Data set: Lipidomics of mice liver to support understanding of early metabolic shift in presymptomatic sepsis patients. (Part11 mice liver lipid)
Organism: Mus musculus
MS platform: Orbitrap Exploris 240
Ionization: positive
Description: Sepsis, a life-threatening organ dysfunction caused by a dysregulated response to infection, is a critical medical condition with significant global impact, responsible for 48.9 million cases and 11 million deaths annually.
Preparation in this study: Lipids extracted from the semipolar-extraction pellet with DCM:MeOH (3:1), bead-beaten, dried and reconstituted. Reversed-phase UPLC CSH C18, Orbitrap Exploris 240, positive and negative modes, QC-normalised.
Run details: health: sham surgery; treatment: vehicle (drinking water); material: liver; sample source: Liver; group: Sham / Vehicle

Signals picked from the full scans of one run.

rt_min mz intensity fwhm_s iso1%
3.17 373.081 5.7e5 4 30
3.18 657.191 3.5e5 7 -
3.20 642.174 2.1e6 4 55
3.20 597.116 1.4e6 5 56
3.20 656.191 5.0e5 4 -
3.21 593.158 4.0e6 5 -
3.21 595.157 1.5e6 5 37
3.21 579.105 8.0e5 7 49
3.22 449.115 3.2e6 4 27
3.22 543.133 6.7e5 3 44
3.22 203.081 6.7e5 5 -
3.22 360.362 4.7e5 42 -
3.23 505.178 4.0e6 4 54
3.23 564.251 1.9e6 3 48
3.23 658.201 1.2e6 3 67
3.23 359.029 9.0e5 4 30
3.23 536.219 4.2e5 3 -
3.23 462.147 4.1e5 4 -
3.24 632.171 1.6e6 3 -
3.24 388.394 1.1e6 45 31
3.24 635.128 1.0e6 3 62
3.24 686.236 8.8e5 3 68
3.24 464.374 8.3e5 3 35
3.24 436.342 7.1e5 5 -
3.24 413.266 6.4e5 5 -
3.24 512.416 3.5e5 19 -
3.24 438.379 3.4e5 33 -
3.24 341.018 3.2e5 6 -
3.25 537.149 2.0e6 4 -
3.25 391.284 1.5e6 3 17
3.25 651.102 4.0e5 3 -
3.26 575.105 4.3e6 4 43
3.26 596.223 2.7e6 5 51
3.26 415.037 2.1e6 4 36
3.26 538.149 1.2e6 4 -
3.26 621.102 7.4e5 4 -
3.26 539.148 6.9e5 5 -
3.26 536.165 5.0e5 3 -
3.26 580.193 4.8e5 4 -
3.26 281.053 4.2e5 7 -
